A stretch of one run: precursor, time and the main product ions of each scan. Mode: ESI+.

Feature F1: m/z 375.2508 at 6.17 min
- ABUNDANT (above 33% of base peak): 375.2470
- LESS ABUNDANT (8-33%): 347.3014, 293.2418, 215.9981, 189.9880, 158.9991, 125.0202, 116.0725, 97.0990
- LOW ABUNDANCE (below 8%): 289.1781, 203.1744, 166.1035

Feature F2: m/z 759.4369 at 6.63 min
- ABUNDANT (above 33% of base peak): 759.4366, 742.4331, 741.4306, 403.2872, 377.2668, 218.0966, 192.0811
- LESS ABUNDANT (8-33%): 743.4260, 613.3691, 404.2866, 237.1151, 216.0789, 207.0906, 194.0942

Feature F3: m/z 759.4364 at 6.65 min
- ABUNDANT (above 33% of base peak): 403.2818, 377.2659, 192.0782
- LESS ABUNDANT (8-33%): 743.4387, 742.4341, 741.4254, 613.3615, 404.2897, 378.2720, 295.2617, 237.1135, 235.1013, 218.0982, 193.0651

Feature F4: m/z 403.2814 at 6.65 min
- ABUNDANT (above 33% of base peak): 403.2831
- LESS ABUNDANT (8-33%): 319.2060, 219.1437
- LOW ABUNDANCE (below 8%): 401.2881, 399.7828, 294.9139, 265.2136, 232.2229, 201.1290, 199.1407, 143.0863, 127.0634, 107.0849, 81.0698

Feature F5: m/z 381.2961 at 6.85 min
- ABUNDANT (above 33% of base peak): 381.2979, 379.2840
- LESS ABUNDANT (8-33%): 321.2802, 113.0575, 95.0484
- LOW ABUNDANCE (below 8%): 313.2095, 304.1385, 303.2614, 246.2347, 203.0359, 188.9741, 96.0522, 93.0670, 84.0861

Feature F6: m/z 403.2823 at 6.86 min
- ABUNDANT (above 33% of base peak): 403.2831, 137.0587
- LESS ABUNDANT (8-33%): 177.0919, 163.0748, 138.0623
- LOW ABUNDANCE (below 8%): 401.3454, 389.2139, 388.2029, 192.1089, 178.0962, 135.0780, 121.0647, 109.0655, 85.1010

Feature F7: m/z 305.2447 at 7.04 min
- ABUNDANT (above 33% of base peak): 305.2457
- LOW ABUNDANCE (below 8%): 303.1085, 285.1611, 249.2300, 246.1881, 237.1337, 218.0295, 191.1016, 182.0731, 165.1681, 121.1015, 119.0809, 81.0690, 81.0324

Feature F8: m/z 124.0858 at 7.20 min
- ABUNDANT (above 33% of base peak): 124.0840
- LESS ABUNDANT (8-33%): 106.0114, 83.0594
- LOW ABUNDANCE (below 8%): 115.9634, 107.0842

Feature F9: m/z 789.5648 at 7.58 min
- ABUNDANT (above 33% of base peak): 789.5647
- LESS ABUNDANT (8-33%): 415.2838, 397.2718
- LOW ABUNDANCE (below 8%): 787.5468, 786.5400, 434.3017, 433.2951, 416.2905, 413.2687, 398.2744, 358.2822, 357.2779, 221.1535, 209.1548

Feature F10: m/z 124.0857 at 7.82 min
- ABUNDANT (above 33% of base peak): 124.0859
- LESS ABUNDANT (8-33%): 106.0591, 83.0612

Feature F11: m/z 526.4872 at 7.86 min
- ABUNDANT (above 33% of base peak): 526.4867
- LESS ABUNDANT (8-33%): 481.4295, 414.4117, 88.0849
- LOW ABUNDANCE (below 8%): 509.4595, 501.2623, 468.4473, 467.4458, 448.2087, 415.4674, 209.0737, 113.0773, 108.9312, 106.0700

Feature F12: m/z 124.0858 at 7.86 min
- ABUNDANT (above 33% of base peak): 124.0857
- LESS ABUNDANT (8-33%): 83.0579

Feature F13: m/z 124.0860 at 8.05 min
- ABUNDANT (above 33% of base peak): 124.0854
- LOW ABUNDANCE (below 8%): 83.0571

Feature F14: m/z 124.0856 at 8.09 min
- ABUNDANT (above 33% of base peak): 124.0851
- LOW ABUNDANCE (below 8%): 108.0435

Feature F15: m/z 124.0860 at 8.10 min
- ABUNDANT (above 33% of base peak): 124.0862
- LOW ABUNDANCE (below 8%): 81.0300

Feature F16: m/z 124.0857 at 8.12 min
- ABUNDANT (above 33% of base peak): 124.0853
- LESS ABUNDANT (8-33%): 123.0900

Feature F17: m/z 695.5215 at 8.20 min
- ABUNDANT (above 33% of base peak): 695.5244
- LESS ABUNDANT (8-33%): 693.5510, 693.5012, 692.5699, 323.2541, 321.2345
- LOW ABUNDANCE (below 8%): 395.2484, 358.2841, 357.2729, 300.2790, 264.9873, 261.1326, 245.2184, 187.1418

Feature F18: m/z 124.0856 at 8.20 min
- ABUNDANT (above 33% of base peak): 124.0841
- LOW ABUNDANCE (below 8%): 123.0849

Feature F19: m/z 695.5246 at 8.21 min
- ABUNDANT (above 33% of base peak): 695.5234
- LOW ABUNDANCE (below 8%): 693.5638, 693.5105, 692.5688, 692.5218, 676.5595, 397.2610, 395.2611, 356.2632, 323.2479, 313.2340, 309.2590, 149.1373, 135.1148

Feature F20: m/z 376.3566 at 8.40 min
- ABUNDANT (above 33% of base peak): 376.3599
- LESS ABUNDANT (8-33%): 125.0986, 87.1009
- LOW ABUNDANCE (below 8%): 374.0925, 251.2295, 166.1198, 165.1056, 126.0910, 123.0776, 112.0761, 86.0943

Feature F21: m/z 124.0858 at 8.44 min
- ABUNDANT (above 33% of base peak): 124.0854
- LESS ABUNDANT (8-33%): 123.0896
- LOW ABUNDANCE (below 8%): 124.0368

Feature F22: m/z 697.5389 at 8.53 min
- ABUNDANT (above 33% of base peak): 697.5429
- LESS ABUNDANT (8-33%): 414.3039, 323.2490
- LOW ABUNDANCE (below 8%): 694.5515, 555.5342, 553.5418, 415.3076, 397.2705, 358.2786, 357.2822, 324.2681, 311.2946, 309.2765, 201.1664

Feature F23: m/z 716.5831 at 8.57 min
- ABUNDANT (above 33% of base peak): 416.3168
- LESS ABUNDANT (8-33%): 417.3201, 341.2865
- LOW ABUNDANCE (below 8%): 324.2721, 323.2739, 284.2688, 283.2661, 265.2526, 213.1649, 177.1270, 161.1332, 149.1311, 135.1154, 76.0385

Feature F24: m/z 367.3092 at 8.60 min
- ABUNDANT (above 33% of base peak): 367.3129, 187.1231
- LESS ABUNDANT (8-33%): 197.1124, 188.1275, 186.1134, 185.1060, 174.1092, 172.1054, 171.0943
- LOW ABUNDANCE (below 8%): 365.1963, 199.1193, 173.0980, 130.0651, 112.0133

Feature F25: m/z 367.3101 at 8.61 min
- ABUNDANT (above 33% of base peak): 367.3111
- LESS ABUNDANT (8-33%): 187.1210
- LOW ABUNDANCE (below 8%): 365.1961, 365.1335, 237.1090, 199.1237, 188.1251, 186.1153, 185.1047, 173.1073, 172.0995, 157.0761, 147.1186, 144.0778

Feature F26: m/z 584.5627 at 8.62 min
- ABUNDANT (above 33% of base peak): 567.5555, 566.5524, 549.5416, 548.5413, 284.2948
- LESS ABUNDANT (8-33%): 302.3048, 266.2850
- LOW ABUNDANCE (below 8%): 581.4565, 568.5530, 550.5456, 530.5290, 285.2916, 282.2780, 254.2863

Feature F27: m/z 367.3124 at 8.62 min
- ABUNDANT (above 33% of base peak): 367.3119, 187.1216
- LESS ABUNDANT (8-33%): 212.1311, 188.1239, 186.1117, 173.1088, 172.0985, 144.0857
- LOW ABUNDANCE (below 8%): 257.2259, 224.1154, 201.1367, 185.1075, 160.0992, 135.1168

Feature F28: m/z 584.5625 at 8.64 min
- ABUNDANT (above 33% of base peak): 567.5574, 566.5523, 549.5445, 548.5405
- LESS ABUNDANT (8-33%): 582.5054, 284.2957, 266.2837
- LOW ABUNDANCE (below 8%): 584.5620, 582.5494, 581.4589, 568.5573, 550.5540, 302.3059, 285.2974

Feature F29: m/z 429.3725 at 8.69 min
- ABUNDANT (above 33% of base peak): 429.3729, 165.0901
- LESS ABUNDANT (8-33%): 163.1107
- LOW ABUNDANCE (below 8%): 317.2469, 303.2333, 275.1997, 247.1679, 219.1396, 205.1195, 191.1070, 177.0902, 166.0939, 149.0957, 85.1001

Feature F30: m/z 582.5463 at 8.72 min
- ABUNDANT (above 33% of base peak): 582.5504, 564.5325, 284.2964
- LESS ABUNDANT (8-33%): 580.4538, 566.5425, 565.5335, 563.4475, 546.5142, 302.3053, 285.2970, 266.2826, 154.1066, 95.0796, 81.0669

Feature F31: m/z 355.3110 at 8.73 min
- ABUNDANT (above 33% of base peak): 355.3110, 187.1234
- LESS ABUNDANT (8-33%): 353.1783, 336.3168, 311.9874, 215.1808, 199.1174, 186.1109, 174.1126, 161.0689, 148.0963, 147.1191, 95.0436, 75.0219

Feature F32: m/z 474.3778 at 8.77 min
- ABUNDANT (above 33% of base peak): 474.3740
- LESS ABUNDANT (8-33%): 471.3320, 457.3927, 456.3678, 322.2607, 288.2397, 231.1102, 228.1770, 189.0886, 142.0621, 141.0577, 133.1068, 123.1242, 119.0860

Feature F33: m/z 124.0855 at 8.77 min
- ABUNDANT (above 33% of base peak): 124.0856
- LESS ABUNDANT (8-33%): 107.0603, 83.0599
- LOW ABUNDANCE (below 8%): 84.0415

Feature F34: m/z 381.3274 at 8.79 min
- ABUNDANT (above 33% of base peak): 381.3284
- LOW ABUNDANCE (below 8%): 366.3017, 213.1350, 200.1337, 199.1245, 188.1272, 187.1233, 186.1164, 185.1099, 181.0784, 173.1050, 172.0985, 171.0932, 147.0896

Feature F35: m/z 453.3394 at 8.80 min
- ABUNDANT (above 33% of base peak): 453.3405, 187.0385
- LESS ABUNDANT (8-33%): 451.4168, 193.0784, 188.0455, 173.9958, 171.1388, 105.0686
- LOW ABUNDANCE (below 8%): 451.3756, 398.3655, 367.1703, 257.1161, 205.0539, 87.9762

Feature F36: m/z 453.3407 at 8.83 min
- ABUNDANT (above 33% of base peak): 453.3383, 187.0374
- LOW ABUNDANCE (below 8%): 450.4090, 391.2627, 283.1494, 205.0461, 188.0422

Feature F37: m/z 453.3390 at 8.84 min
- ABUNDANT (above 33% of base peak): 453.3384, 187.0382
- LOW ABUNDANCE (below 8%): 205.0509, 188.0413

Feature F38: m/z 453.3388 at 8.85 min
- ABUNDANT (above 33% of base peak): 453.3395, 187.0379
- LOW ABUNDANCE (below 8%): 205.0480, 188.0419

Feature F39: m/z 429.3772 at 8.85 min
- ABUNDANT (above 33% of base peak): 429.3767, 167.0718, 165.0928
- LESS ABUNDANT (8-33%): 403.3644, 233.1579, 193.0923, 177.0984, 166.0973, 165.0605, 163.1136, 151.0760, 149.0964
- LOW ABUNDANCE (below 8%): 189.0918, 181.0885

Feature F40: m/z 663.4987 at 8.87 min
- ABUNDANT (above 33% of base peak): 663.4974
- LESS ABUNDANT (8-33%): 357.2837
- LOW ABUNDANCE (below 8%): 661.5826, 661.3342, 660.5809, 576.4473, 457.6779, 421.2741, 334.2444, 264.2595, 259.9052, 228.1826, 150.1365, 86.0610

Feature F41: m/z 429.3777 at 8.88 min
- ABUNDANT (above 33% of base peak): 429.3756, 165.0922
- LESS ABUNDANT (8-33%): 205.1235, 191.1077, 177.0918, 167.0710, 163.1131, 149.0981
- LOW ABUNDANCE (below 8%): 401.3503, 275.2057, 233.1556, 219.1437, 166.0949, 151.0769

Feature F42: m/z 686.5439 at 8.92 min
- ABUNDANT (above 33% of base peak): 430.3010, 355.2641, 309.2621
- LESS ABUNDANT (8-33%): 686.5443, 431.3056, 412.2854, 356.2684, 337.2570, 145.1009, 119.0864
- LOW ABUNDANCE (below 8%): 357.2812, 245.1573, 199.1470, 147.1178

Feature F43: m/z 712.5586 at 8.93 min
- ABUNDANT (above 33% of base peak): 709.5287, 430.2990, 355.2667, 309.2646
- LESS ABUNDANT (8-33%): 712.5637, 708.5407, 431.3012, 356.2730, 337.2552, 319.2460, 227.1443, 199.1506, 149.1324, 145.1018

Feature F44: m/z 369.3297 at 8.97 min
- ABUNDANT (above 33% of base peak): 369.3292, 187.1251
- LESS ABUNDANT (8-33%): 199.1218, 186.1193
- LOW ABUNDANCE (below 8%): 200.1313, 187.0862, 185.1087, 172.0974, 171.0920, 166.0088, 157.0780, 130.0641, 130.0411, 96.0907

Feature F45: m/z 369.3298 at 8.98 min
- ABUNDANT (above 33% of base peak): 369.3313, 187.1235
- LESS ABUNDANT (8-33%): 355.3167, 199.1227
- LOW ABUNDANCE (below 8%): 367.3955, 213.1437, 211.1161, 210.2242, 200.1275, 186.1134, 171.0880, 145.0877, 137.0601, 116.0528

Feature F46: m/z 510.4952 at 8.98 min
- ABUNDANT (above 33% of base peak): 264.2711, 236.2388
- LESS ABUNDANT (8-33%): 507.4748, 492.4807, 282.2782, 265.2746, 254.2533, 81.0676
- LOW ABUNDANCE (below 8%): 493.4783, 463.4775, 462.4886, 252.2697, 237.2428, 105.0771

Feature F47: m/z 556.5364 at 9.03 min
- ABUNDANT (above 33% of base peak): 556.5371, 538.5266
- LESS ABUNDANT (8-33%): 539.5341, 521.5266, 520.5184, 284.3008, 270.2816, 266.2845, 252.2693, 95.0839
- LOW ABUNDANCE (below 8%): 540.5349, 536.5123, 268.2662, 109.1029

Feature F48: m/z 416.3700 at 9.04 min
- ABUNDANT (above 33% of base peak): 416.3680, 151.0754
- LESS ABUNDANT (8-33%): 191.1105, 150.0658, 123.0801
- LOW ABUNDANCE (below 8%): 205.1228, 177.0948, 163.1191, 161.0909, 152.0819, 152.0567, 150.0868, 137.0607, 95.0870

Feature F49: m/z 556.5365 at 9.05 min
- ABUNDANT (above 33% of base peak): 538.5240, 270.2828
- LESS ABUNDANT (8-33%): 556.5422, 539.5301, 520.5189, 266.2875, 252.2737, 93.0703
- LOW ABUNDANCE (below 8%): 554.4630, 521.5181, 284.3012, 254.2840, 109.0986, 81.0673

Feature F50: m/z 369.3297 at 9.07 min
- ABUNDANT (above 33% of base peak): 369.3313
- LESS ABUNDANT (8-33%): 187.1238
- LOW ABUNDANCE (below 8%): 354.3098, 213.1380, 201.1387, 200.1316, 199.1236, 188.1273, 186.1170, 185.1096, 174.1166, 172.1007, 171.1003, 157.0748

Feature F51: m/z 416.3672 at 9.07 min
- ABUNDANT (above 33% of base peak): 416.3661, 191.1095, 151.0764
- LESS ABUNDANT (8-33%): 192.1107, 177.0894, 152.0773, 150.0725, 123.0808, 121.0676, 99.0723
- LOW ABUNDANCE (below 8%): 142.9799, 121.1008, 111.0446, 85.0964

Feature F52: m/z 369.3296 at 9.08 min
- ABUNDANT (above 33% of base peak): 369.3304
- LESS ABUNDANT (8-33%): 187.1231
- LOW ABUNDANCE (below 8%): 354.3097, 213.1414, 200.1342, 199.1258, 188.1261, 186.1139, 185.1082, 174.1164, 173.1003, 172.1012, 160.1022, 146.0947

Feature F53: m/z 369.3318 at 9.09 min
- ABUNDANT (above 33% of base peak): 369.3307
- LESS ABUNDANT (8-33%): 187.1234
- LOW ABUNDANCE (below 8%): 367.2831, 367.1670, 354.2992, 307.2202, 213.1415, 209.0800, 200.1344, 199.1258, 193.0908, 188.1263, 186.1163, 171.0934

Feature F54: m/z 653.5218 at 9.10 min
- ABUNDANT (above 33% of base peak): 355.2672
- LESS ABUNDANT (8-33%): 635.5193, 373.2787, 356.2727, 337.2579, 309.2589, 308.2594
- LOW ABUNDANCE (below 8%): 617.5146, 357.2806, 326.2764, 310.2613, 213.1664, 145.1015, 93.0687

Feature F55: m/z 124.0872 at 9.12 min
- ABUNDANT (above 33% of base peak): 124.0869
- LESS ABUNDANT (8-33%): 124.0353, 123.0925
- LOW ABUNDANCE (below 8%): 123.9604, 123.8309

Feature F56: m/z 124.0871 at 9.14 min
- ABUNDANT (above 33% of base peak): 124.0864
- LESS ABUNDANT (8-33%): 83.0591

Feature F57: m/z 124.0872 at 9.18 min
- ABUNDANT (above 33% of base peak): 124.0876
- LOW ABUNDANCE (below 8%): 110.0815, 84.0605, 80.0493

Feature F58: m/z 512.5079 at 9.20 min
- ABUNDANT (above 33% of base peak): 512.5080, 494.4996
- LESS ABUNDANT (8-33%): 495.5003, 302.3135, 284.2953, 266.2893, 256.2669, 228.2355
- LOW ABUNDANCE (below 8%): 496.5045, 477.4978, 285.2984, 270.2828, 238.2553, 109.1026

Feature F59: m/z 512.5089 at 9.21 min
- ABUNDANT (above 33% of base peak): 512.5061, 494.4974
- LESS ABUNDANT (8-33%): 495.5011, 476.4924, 302.3059, 284.2985, 270.2816, 266.2873, 256.2679, 228.2352
- LOW ABUNDANCE (below 8%): 496.5060, 477.4937, 285.3006, 257.2655

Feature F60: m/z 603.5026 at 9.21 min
- ABUNDANT (above 33% of base peak): 603.5043
- LESS ABUNDANT (8-33%): 601.5109, 321.2423
- LOW ABUNDANCE (below 8%): 601.5590, 601.4805, 575.5830, 541.4997, 473.3152, 369.0703, 323.2538, 322.2482, 264.2911, 209.0983, 153.1157

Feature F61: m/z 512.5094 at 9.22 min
- ABUNDANT (above 33% of base peak): 494.5009, 284.2964
- LESS ABUNDANT (8-33%): 512.5060, 496.5194, 495.5027, 302.3095, 266.2841, 256.2669, 228.2349, 95.0862
- LOW ABUNDANCE (below 8%): 476.4893, 257.2945, 127.1537, 81.0691

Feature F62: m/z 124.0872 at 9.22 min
- ABUNDANT (above 33% of base peak): 124.0879
- LOW ABUNDANCE (below 8%): 84.0222, 83.0595

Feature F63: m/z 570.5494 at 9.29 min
- ABUNDANT (above 33% of base peak): 570.5535, 553.5452, 552.5417, 284.2975
- LESS ABUNDANT (8-33%): 554.5507, 534.5264, 285.3038, 266.2871, 95.0861
- LOW ABUNDANCE (below 8%): 552.4690, 535.5345, 302.3109, 267.2927, 254.2837

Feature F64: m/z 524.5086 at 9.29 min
- ABUNDANT (above 33% of base peak): 264.2695, 250.2551
- LESS ABUNDANT (8-33%): 506.4977, 265.2757, 252.2699
- LOW ABUNDANCE (below 8%): 507.4981, 488.4879, 282.2848, 268.2638, 253.2685, 251.2585, 110.0901, 93.0720, 82.0644

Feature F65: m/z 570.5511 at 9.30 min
- ABUNDANT (above 33% of base peak): 570.5553, 553.5416, 552.5418
- LESS ABUNDANT (8-33%): 535.5337, 534.5226, 284.2993, 266.2856
- LOW ABUNDANCE (below 8%): 552.4406, 302.3068, 286.2784, 268.2618, 267.2897, 255.3233, 254.2899

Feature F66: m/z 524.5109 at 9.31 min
- ABUNDANT (above 33% of base peak): 264.2703
- LESS ABUNDANT (8-33%): 507.5036, 506.5031, 488.4860, 282.2800, 268.2673, 265.2755, 250.2520, 82.0624
- LOW ABUNDANCE (below 8%): 205.1969, 174.1015, 122.0831, 97.0689, 81.0658

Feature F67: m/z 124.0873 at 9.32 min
- ABUNDANT (above 33% of base peak): 124.0868
- LESS ABUNDANT (8-33%): 83.0641

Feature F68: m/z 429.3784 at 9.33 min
- ABUNDANT (above 33% of base peak): 429.3792, 165.0919
- LESS ABUNDANT (8-33%): 427.3195, 373.3180, 247.1732, 205.1232, 203.1071, 191.1078, 177.0943, 166.0937, 163.1129, 151.0740, 149.0990, 85.0983

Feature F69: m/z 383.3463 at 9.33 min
- ABUNDANT (above 33% of base peak): 383.3449, 381.3301, 187.1244
- LESS ABUNDANT (8-33%): 368.3163, 213.1422, 211.1252, 197.1154, 171.0892
- LOW ABUNDANCE (below 8%): 212.1320, 199.1261, 188.1226, 186.1156, 174.1173, 173.1103

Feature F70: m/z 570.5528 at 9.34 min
- ABUNDANT (above 33% of base peak): 570.5521, 552.5424, 284.2979
- LESS ABUNDANT (8-33%): 554.5501, 553.5439, 534.5355, 266.2859, 254.2866, 165.0898
- LOW ABUNDANCE (below 8%): 302.3102, 286.2774, 285.2988, 267.2961, 83.0841

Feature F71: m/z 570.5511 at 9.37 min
- ABUNDANT (above 33% of base peak): 570.5516, 553.5418, 552.5419
- LESS ABUNDANT (8-33%): 534.5316, 302.3090, 284.2977, 266.2880
- LOW ABUNDANCE (below 8%): 554.5431, 535.5324, 286.2760, 285.3021, 268.2658, 254.2865, 95.0862

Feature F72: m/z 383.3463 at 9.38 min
- ABUNDANT (above 33% of base peak): 383.3466, 187.1243
- LESS ABUNDANT (8-33%): 199.1272, 186.1171, 171.0934
- LOW ABUNDANCE (below 8%): 213.1396, 200.1307, 198.1124, 188.1279, 185.1082, 174.1170, 173.1060, 172.1013, 157.0773

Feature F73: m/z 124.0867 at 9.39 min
- ABUNDANT (above 33% of base peak): 124.0876
- LESS ABUNDANT (8-33%): 83.0583
- LOW ABUNDANCE (below 8%): 112.0372, 96.0508, 84.0534

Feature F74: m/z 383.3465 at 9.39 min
- ABUNDANT (above 33% of base peak): 383.3467
- LESS ABUNDANT (8-33%): 187.1241
- LOW ABUNDANCE (below 8%): 368.3241, 213.1400, 201.1389, 200.1317, 199.1256, 197.1103, 188.1276, 186.1156, 185.1074, 174.1131, 172.1018, 171.0922

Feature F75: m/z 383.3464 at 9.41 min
- ABUNDANT (above 33% of base peak): 383.3465
- LESS ABUNDANT (8-33%): 187.1244
- LOW ABUNDANCE (below 8%): 368.3223, 213.1406, 200.1318, 199.1243, 188.1279, 186.1160, 185.1087, 174.1159, 172.1002, 171.0932

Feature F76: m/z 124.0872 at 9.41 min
- ABUNDANT (above 33% of base peak): 124.0892
- LOW ABUNDANCE (below 8%): 84.0518

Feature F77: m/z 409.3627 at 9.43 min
- ABUNDANT (above 33% of base peak): 409.3624, 187.1238
- LESS ABUNDANT (8-33%): 241.1744, 213.1398, 199.1252, 188.1229, 186.1155, 185.1098, 174.1175
- LOW ABUNDANCE (below 8%): 201.1358, 175.1216, 173.1089, 170.0836, 157.0820

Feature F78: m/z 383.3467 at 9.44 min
- ABUNDANT (above 33% of base peak): 383.3467, 187.1246
- LESS ABUNDANT (8-33%): 199.1247, 186.1166
- LOW ABUNDANCE (below 8%): 368.3234, 213.1398, 200.1328, 197.1106, 188.1280, 185.1091, 174.1161, 173.1057, 172.0990, 171.0913

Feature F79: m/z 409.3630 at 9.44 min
- ABUNDANT (above 33% of base peak): 409.3617
- LESS ABUNDANT (8-33%): 187.1239
- LOW ABUNDANCE (below 8%): 394.3193, 213.1403, 212.1344, 200.1304, 199.1225, 197.1096, 188.1264, 186.1178, 185.1085, 174.1140, 171.0950, 160.1014

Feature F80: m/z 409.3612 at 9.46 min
- ABUNDANT (above 33% of base peak): 409.3619
- LESS ABUNDANT (8-33%): 187.1244
- LOW ABUNDANCE (below 8%): 407.2458, 213.1443, 199.1221, 197.1042, 188.1287, 186.1153, 185.1068, 172.0995, 171.0913, 169.0778, 146.0992, 130.0627

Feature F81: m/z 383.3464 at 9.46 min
- ABUNDANT (above 33% of base peak): 383.3464
- LESS ABUNDANT (8-33%): 187.1240, 173.1079, 172.0999
- LOW ABUNDANCE (below 8%): 213.1422, 201.1395, 199.1213, 188.1277, 186.1163, 185.1084, 174.1101, 171.0915, 158.0782, 157.0761

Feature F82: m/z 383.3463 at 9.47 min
- ABUNDANT (above 33% of base peak): 383.3475
- LESS ABUNDANT (8-33%): 187.1234, 173.1081, 172.0995
- LOW ABUNDANCE (below 8%): 213.1389, 200.1263, 199.1248, 186.1185, 185.1091, 174.1097, 171.0923, 159.0935, 158.0798, 157.0760

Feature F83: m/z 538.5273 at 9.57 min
- ABUNDANT (above 33% of base peak): 264.2709
- LESS ABUNDANT (8-33%): 520.5164, 282.2807, 265.2759, 252.2701
- LOW ABUNDANCE (below 8%): 522.5154, 521.5206, 504.5036, 502.5032, 283.2947, 266.2778, 253.2713, 236.2431, 82.0657

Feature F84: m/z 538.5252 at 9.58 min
- ABUNDANT (above 33% of base peak): 264.2718
- LESS ABUNDANT (8-33%): 521.5185, 520.5175, 282.2816, 265.2727
- LOW ABUNDANCE (below 8%): 522.5219, 503.5067, 502.5094, 490.5034, 283.2856, 252.2715, 236.2395, 82.0649

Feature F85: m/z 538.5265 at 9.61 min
- ABUNDANT (above 33% of base peak): 520.5164, 264.2716
- LESS ABUNDANT (8-33%): 521.5169, 502.5037, 282.2816, 265.2737, 252.2719
- LOW ABUNDANCE (below 8%): 522.5200, 503.5081, 490.5074, 236.2398, 82.0645

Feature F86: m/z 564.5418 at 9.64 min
- ABUNDANT (above 33% of base peak): 264.2708
- LESS ABUNDANT (8-33%): 547.5351, 546.5305, 528.5223, 282.2834, 265.2731, 252.2700
- LOW ABUNDANCE (below 8%): 561.5126, 529.5242, 517.5257, 516.5219, 310.3142, 283.2851, 95.0850

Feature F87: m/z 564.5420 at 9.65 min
- ABUNDANT (above 33% of base peak): 264.2718
- LESS ABUNDANT (8-33%): 547.5368, 546.5325, 283.2859, 282.2799, 265.2744
- LOW ABUNDANCE (below 8%): 561.5082, 528.5261, 516.5237, 310.3112, 281.2956, 262.2484, 252.2712, 81.0696

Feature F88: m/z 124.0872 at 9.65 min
- ABUNDANT (above 33% of base peak): 124.0869
- LESS ABUNDANT (8-33%): 83.0604

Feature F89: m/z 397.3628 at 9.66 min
- ABUNDANT (above 33% of base peak): 397.3622, 187.1248
- LESS ABUNDANT (8-33%): 199.1238, 188.1286
- LOW ABUNDANCE (below 8%): 395.2656, 382.3409, 213.1410, 200.1317, 186.1133, 185.1087, 184.0897, 174.1152, 172.0998, 146.0853

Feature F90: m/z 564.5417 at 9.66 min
- ABUNDANT (above 33% of base peak): 264.2712
- LESS ABUNDANT (8-33%): 547.5369, 546.5333, 282.2831, 265.2778
- LOW ABUNDANCE (below 8%): 547.4990, 528.5223, 311.3198, 310.3095, 309.3349, 283.2896, 280.2704, 263.2575, 262.2498

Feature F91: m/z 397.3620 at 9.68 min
- ABUNDANT (above 33% of base peak): 397.3634, 187.1255
- LESS ABUNDANT (8-33%): 199.1202, 186.1131
- LOW ABUNDANCE (below 8%): 382.3366, 214.1496, 213.1414, 200.1356, 198.1156, 185.1088, 174.1190, 172.1017, 171.0928, 130.0625

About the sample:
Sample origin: Homo sapiens
Acquired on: maXis
Sample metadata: clinical group: liver cirrhosis; material: feces; extract: methanol-water (1:1); method: reverse phase C18, ESI positive, maXis II
Study: twin study
